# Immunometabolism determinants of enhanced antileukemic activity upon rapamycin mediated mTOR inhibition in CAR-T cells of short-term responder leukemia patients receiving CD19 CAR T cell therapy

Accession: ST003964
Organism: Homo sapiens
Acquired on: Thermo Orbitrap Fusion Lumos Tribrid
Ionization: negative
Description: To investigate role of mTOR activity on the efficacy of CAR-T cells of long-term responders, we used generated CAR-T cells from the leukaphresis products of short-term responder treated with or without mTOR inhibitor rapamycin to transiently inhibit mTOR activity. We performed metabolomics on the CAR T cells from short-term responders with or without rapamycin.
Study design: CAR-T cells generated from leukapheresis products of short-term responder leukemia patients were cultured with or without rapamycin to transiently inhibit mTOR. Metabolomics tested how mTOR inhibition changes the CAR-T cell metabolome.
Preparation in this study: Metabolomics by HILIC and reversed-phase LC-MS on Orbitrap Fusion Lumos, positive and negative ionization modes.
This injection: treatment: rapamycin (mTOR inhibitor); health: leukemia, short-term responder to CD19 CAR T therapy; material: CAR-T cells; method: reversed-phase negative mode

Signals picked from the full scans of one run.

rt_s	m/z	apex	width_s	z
765	249.0157	3.3e5	55	-
765	551.0160	1.4e5	7	-
765	225.1497	1.2e5	4	-
766	275.0129	3.2e5	60	-
766	162.9988	2.5e5	7	-
766	289.0283	2.5e5	39	-
766	453.0381	1.3e5	4	-
766	325.2021	3.7e5	40	-
766	473.2392	1.4e5	4	-
766	573.0193	1.2e5	4	-
767	571.0227	1.6e5	34	-
767	635.0350	1.2e5	5	-
767	267.1435	1.8e5	24	-
767	287.1863	1.5e5	5	-
767	400.9876	1.4e5	8	-
767	191.0130	1.4e5	4	-
767	333.1556	1.2e5	3	-
767	415.2340	1.2e5	2	-
767	475.0415	1.2e5	23	-
767	521.2599	1.1e5	3	-
768	255.1602	2.7e5	6	-
768	583.0228	1.2e5	3	-
769	353.1954	2.4e5	10	-
769	187.1340	1.9e5	5	-
769	201.0145	1.5e5	27	-
769	329.0429	1.3e5	8	-
769	505.2653	1.2e5	6	-
769	272.9799	1.1e5	12	-
769	331.2491	4.3e5	4	-
769	603.0294	1.4e5	5	-
770	213.0145	2.2e5	40	-
770	447.0475	1.5e5	20	-
770	297.0472	4.0e5	4	-
770	269.1757	3.0e5	22	-
770	299.1500	1.6e5	119	-
770	132.9911	1.3e5	8	-
770	441.0566	1.3e5	5	-
770	747.5651	1.2e5	4	-
771	236.9792	6.9e5	6	-
771	267.0062	7.0e5	66	-
771	343.0195	6.1e5	71	-
771	198.9989	3.0e5	47	-
771	281.0219	2.8e5	43	-
771	357.0364	2.0e5	42	-
771	391.1972	1.4e5	18	-
772	317.0230	4.8e5	48	-
772	282.9817	4.7e5	6	-
772	277.0099	4.5e5	62	-
772	347.0333	3.7e5	57	-
772	162.9824	1.9e5	10	-
772	243.0250	1.6e5	31	-
772	140.9959	1.3e5	2	-
772	279.1598	2.0e5	6	-
772	231.1421	1.5e5	6	-
772	553.0325	1.5e5	7	-
773	223.0284	2.5e5	6	-
774	245.1030	1.3e5	5	-
774	219.0051	4.4e5	50	-
774	309.0169	3.5e5	57	-
774	239.0597	3.1e5	4	-
774	329.2334	2.0e5	19	-
774	321.1323	1.7e5	2	-
774	383.9819	1.7e5	2	-
774	313.2022	1.5e5	4	-
775	230.9880	5.5e5	32	-
775	294.9824	4.9e5	7	-
775	547.0418	1.2e5	4	-
775	316.9866	6.7e5	21	-
775	297.0168	4.1e5	60	-
775	177.0922	1.6e5	3	-
776	191.1078	4.5e5	4	-
776	270.2073	3.0e5	4	-
776	239.0137	1.9e5	141	-
776	365.0606	1.3e5	4	-
776	252.9907	5.2e5	113	-
776	313.1654	1.6e5	9	-
776	349.0490	1.6e5	32	-
777	286.9761	2.0e5	9	-
777	321.0350	1.7e5	32	-
777	288.9916	5.6e5	64	-
777	329.0231	3.3e5	65	-
777	301.0284	2.8e5	42	-
777	311.1864	2.5e5	3	-
777	358.0023	1.9e5	11	-
777	198.9363	1.2e5	5	-
778	295.0011	6.4e5	57	-
778	296.9794	4.9e5	11	-
778	235.0000	4.6e5	90	-
778	569.0245	1.5e5	5	-
778	388.9871	1.2e5	4	-
778	443.0529	1.2e5	5	-
779	331.0388	2.4e5	39	-
779	361.0491	1.5e5	28	-
779	301.2021	1.5e5	4	-
779	575.0357	1.4e5	8	-
779	351.0448	4.0e5	42	-
779	399.2368	3.5e5	4	-
779	541.0506	1.5e5	3	-
780	411.2390	5.7e5	4	-
780	236.0962	2.3e5	11	-
780	255.1602	1.5e5	4	-
780	326.1876	1.3e5	3	-
780	342.9831	5.1e5	10	-
780	227.0122	2.4e5	67	-
781	319.0191	6.2e5	43	-
781	379.0394	3.4e5	54	-
781	333.0544	1.9e5	26	-
781	310.9772	1.8e5	7	-
781	343.0388	1.5e5	13	-
781	143.0714	1.5e5	6	-
781	307.0190	7.0e5	27	-
781	393.0170	6.8e5	72	-
781	353.0238	6.4e5	79	-
781	385.0299	5.1e5	74	-
781	375.0261	4.3e5	77	-
781	213.1495	1.6e5	8	-
782	293.0040	4.8e5	64	-
782	565.0120	2.1e5	16	-
782	185.0030	1.9e5	6	-
782	551.0346	1.6e5	11	-
782	356.9794	1.9e5	5	-
782	523.0594	1.6e5	5	-
782	291.0258	1.4e5	6	-
783	339.0255	4.1e5	41	-
783	480.9928	1.5e5	3	-
783	587.0147	1.5e5	6	-
783	481.0502	1.4e5	2	-
784	327.0075	5.8e5	59	-
784	313.0106	5.7e5	70	-
784	407.0330	3.8e5	69	-
784	367.0394	3.2e5	63	-
784	355.0394	1.6e5	11	-
784	173.9262	1.4e5	9	-
784	261.0156	4.8e5	48	-
784	251.0116	3.8e5	54	-
784	405.0367	1.4e5	7	-
785	248.0799	1.9e5	13	-
785	535.0415	1.8e5	6	-
785	157.0507	1.4e5	115	-
785	224.9960	6.6e5	50	-
785	245.0028	6.4e5	64	-
785	349.0292	4.3e5	53	-
785	293.0222	3.3e5	35	-
786	535.0026	1.6e5	5	-
787	341.0231	3.6e5	43	-
787	306.9824	3.5e5	31	-
787	363.0449	2.1e5	31	-
787	323.1503	1.6e5	3	-
787	435.0464	1.5e5	8	-
788	313.0290	1.7e5	27	-
788	333.0351	1.6e5	5	-
789	220.1468	6.4e5	5	-
789	299.0129	5.6e5	53	-
789	251.1288	5.3e5	5	-
789	269.1757	1.8e5	7	-
789	308.9796	1.8e5	3	-
789	523.0407	1.4e5	2	-
789	231.0052	5.3e5	51	-
789	187.1340	2.6e5	5	-
789	312.1721	2.6e5	51	-
789	431.0522	2.4e5	41	-
789	245.0210	1.6e5	23	-
789	307.1561	1.5e5	4	-
790	283.1913	6.6e5	40	-
790	349.0114	6.3e5	120	-
790	298.9762	3.9e5	9	-
790	328.9861	3.5e5	42	-
790	327.0260	3.3e5	62	-
790	383.0510	2.9e5	37	-
790	365.0409	1.6e5	11	-
791	365.0236	6.5e5	75	-
791	397.0300	5.6e5	76	-
791	241.1445	3.3e5	12	-
791	601.3234	2.3e5	3	-
792	411.0460	3.3e5	52	-
792	325.2021	2.5e5	7	-
792	194.9243	1.6e5	5	-
792	271.1913	2.1e5	13	-
794	347.0137	5.8e5	63	-
794	354.9831	4.5e5	28	-
794	171.0663	1.6e5	9	-
794	548.9995	1.6e5	3	-
794	315.2542	3.5e5	6	-
794	287.2228	2.2e5	6	-
795	263.0123	3.9e5	113	-
795	371.0320	2.7e5	50	-
795	421.0490	2.1e5	22	-
795	395.0510	1.9e5	20	-
795	287.0317	1.5e5	4	-
796	379.0198	6.1e5	51	-
796	216.9895	3.7e5	71	-
796	334.9771	3.4e5	21	-
796	351.0257	3.3e5	56	-
796	344.9981	6.6e5	64	-
796	359.0138	6.1e5	57	-
796	232.9843	5.9e5	10	-
796	312.9919	5.6e5	61	-
796	401.0418	5.5e5	57	-
796	361.0293	3.9e5	58	-
796	270.9814	2.9e5	55	-
796	237.0154	1.9e5	4	-
796	389.0425	1.8e5	33	-
797	290.9880	4.7e5	45	-
797	393.0356	3.1e5	51	-
797	295.0198	2.7e5	99	-
797	381.0352	4.3e5	54	-
797	344.9792	2.4e5	6	-
797	514.9962	1.8e5	7	-
797	591.0482	1.6e5	10	-
798	297.1531	6.9e5	48	-
798	593.0262	1.8e5	6	-
798	257.1758	1.6e5	3	-
798	439.0394	3.7e5	62	-
798	330.9825	3.2e5	48	-
798	145.0507	1.8e5	4	-
799	367.0196	6.5e5	69	-
799	425.0239	6.1e5	63	-
799	429.0366	5.2e5	73	-
799	491.0534	2.3e5	38	-
799	581.0255	1.9e5	7	-
799	369.0163	5.9e5	52	-
799	475.1973	2.2e5	4	-
800	509.0432	3.3e5	89	-
800	403.0385	2.6e5	41	-
801	331.0210	3.7e5	148	-
801	392.9801	3.6e5	32	-
801	373.0296	3.0e5	42	-
801	391.0393	2.3e5	51	-
801	399.0458	2.3e5	52	-
801	258.9814	2.1e5	10	-
801	402.9841	2.1e5	22	-
801	327.2177	1.8e5	3	-
801	396.9917	6.4e5	57	-
801	457.0301	5.5e5	59	-
801	575.0351	1.8e5	11	-
801	259.1186	1.7e5	5	-
802	345.0166	6.2e5	66	-
802	364.9852	3.8e5	57	-
802	425.0425	2.4e5	26	-
802	342.0074	1.9e5	19	-
802	449.0430	3.9e5	56	-
802	383.0316	3.8e5	51	-
802	299.1499	2.5e5	11	-
802	627.0284	1.7e5	7	-
803	417.0366	4.4e5	66	-
803	424.9866	3.9e5	48	-
803	395.0334	3.7e5	111	-
803	359.0327	2.9e5	64	-
803	320.9793	1.9e5	20	-
803	273.1342	1.7e5	3	-
804	236.9958	5.7e5	78	-
804	410.9896	3.9e5	61	-
804	363.0271	4.1e5	120	-
804	463.0591	1.6e5	3	-
805	399.0261	6.6e5	59	-
805	336.9731	2.4e5	6	-
805	357.0352	2.1e5	14	-
805	389.0229	4.9e5	52	-
805	413.0420	3.6e5	50	-
805	235.1703	3.1e5	4	-
805	482.9901	2.1e5	4	-
805	535.0408	1.9e5	7	-
805	516.9931	1.7e5	8	-
805	504.9927	1.7e5	5	-
805	221.0036	1.6e5	3	-
806	471.0460	3.0e5	62	-
806	445.0487	2.5e5	45	-
806	526.9962	1.9e5	6	-
806	341.2333	4.0e5	8	-
806	427.0402	3.3e5	97	-
806	493.0492	3.2e5	74	-
806	805.5783	1.7e5	5	-
807	394.9952	6.8e5	59	-
807	413.0243	5.9e5	102	-
807	388.9856	4.8e5	34	-
807	521.0429	3.5e5	73	-
807	473.0428	3.3e5	51	-
807	351.2176	2.4e5	3	-
807	378.9831	2.3e5	36	-
807	426.9836	2.1e5	8	-
807	605.0259	2.0e5	4	-
807	443.0144	7.1e5	65	-
807	421.1554	7.0e5	4	-
807	271.1913	6.5e5	5	-
807	401.0228	6.0e5	50	-
807	269.0022	5.8e5	103	-
807	411.0267	5.2e5	55	-
807	391.0202	5.1e5	48	-
807	423.0272	4.4e5	50	-
807	461.0432	4.0e5	62	-
807	541.0501	3.0e5	68	-
808	409.0114	6.3e5	55	-
808	377.0231	5.0e5	66	-
808	421.0295	4.8e5	46	-
808	415.0577	2.9e5	42	-
808	459.0468	2.8e5	88	-
808	415.0388	2.8e5	47	-
808	258.9812	2.5e5	7	-
808	587.0351	2.1e5	8	-
808	591.0478	1.8e5	8	-
809	455.0336	3.8e5	59	-
809	323.1503	3.0e5	3	-
809	491.0528	2.1e5	21	-
809	475.0589	2.0e5	22	-
810	295.1550	2.6e5	2	-
810	477.0549	2.2e5	19	-
810	362.9888	5.0e5	53	-
810	315.0262	2.1e5	4	-
810	550.9957	1.8e5	3	-
811	409.0300	4.2e5	69	-
811	405.0360	2.6e5	30	-
811	503.0527	2.6e5	23	-
811	443.0524	2.5e5	37	-
811	327.2178	2.4e5	13	-
811	463.0589	2.0e5	4	-
812	437.0426	2.3e5	35	-
813	392.9982	6.9e5	51	-
813	407.0142	6.5e5	60	-
813	420.9925	5.2e5	48	-
813	453.0362	3.8e5	58	-
813	443.0332	3.8e5	71	-
813	475.0395	3.6e5	59	-
813	249.1497	2.9e5	3	-
813	271.0182	1.8e5	5	-
814	456.9925	4.7e5	54	-
814	609.0383	2.5e5	4	-
814	176.9979	2.4e5	14	-
814	423.0458	2.2e5	41	-
814	206.9883	2.0e5	18	-
814	475.0205	6.8e5	69	-
814	507.0269	5.7e5	65	-
814	235.1340	2.3e5	2	-
814	447.0642	2.3e5	14	-
815	402.9834	2.3e5	10	-
815	255.1966	2.3e5	4	-
815	445.0309	5.2e5	101	-
815	489.0365	4.3e5	71	-
815	400.9862	4.2e5	48	-
815	583.0215	2.6e5	14	-
815	435.0451	2.1e5	20	-
816	360.9916	6.2e5	32	-
816	461.0241	5.8e5	62	-
816	441.0179	5.6e5	61	-
816	433.0296	4.7e5	56	-
816	263.1288	3.8e5	3	-
816	447.0456	2.1e5	27	-
817	381.0175	7.0e5	112	-
817	427.0019	6.7e5	54	-
817	429.0174	6.5e5	66	-
817	340.9848	5.4e5	29	-
817	263.1651	4.5e5	4	-
817	356.9791	3.7e5	26	-
817	368.9793	3.6e5	38	-
817	342.0073	1.6e5	6	-
817	425.0051	5.8e5	59	-
817	441.0364	3.8e5	57	-
818	427.0206	6.0e5	72	-
818	481.0298	5.7e5	59	-
818	493.0301	5.5e5	57	-
818	539.0335	5.0e5	61	-
818	567.0272	4.9e5	61	-
818	433.0482	4.9e5	60	-
818	463.0394	4.3e5	56	-
818	448.9864	3.6e5	56	-
818	315.2543	2.9e5	3	-
818	329.2335	2.8e5	16	-
818	320.9788	2.7e5	12	-
818	460.9864	2.6e5	31	-
818	615.0081	1.8e5	4	-
818	273.1342	1.7e5	9	-
818	485.0045	6.8e5	48	-
818	439.0202	6.6e5	51	-
818	432.9924	6.2e5	46	-
818	444.9926	4.7e5	48	-
818	371.0659	4.5e5	6	-
818	495.0455	3.7e5	51	-
818	485.0429	2.6e5	63	-
818	548.9988	2.5e5	22	-
818	627.0288	2.4e5	15	-
818	390.9833	2.2e5	32	-
818	414.9833	2.1e5	17	-
818	380.9794	2.1e5	19	-
819	488.9985	6.4e5	49	-
819	513.0554	2.4e5	32	-
819	727.0788	2.3e5	2	-
819	484.9865	2.2e5	11	-
819	428.9805	2.1e5	18	-
819	465.0366	3.5e5	72	-
819	587.0346	2.8e5	18	-
819	457.0489	2.1e5	23	-
819	591.0477	2.1e5	13	-
820	451.0206	6.6e5	53	-
820	571.0401	3.3e5	65	-
820	553.0496	2.6e5	51	-
820	328.9856	2.3e5	12	-
820	589.0117	2.3e5	2	-
821	479.0144	6.6e5	57	-
821	459.0085	6.4e5	62	-
821	509.0237	6.1e5	61	-
821	501.0176	5.7e5	66	-
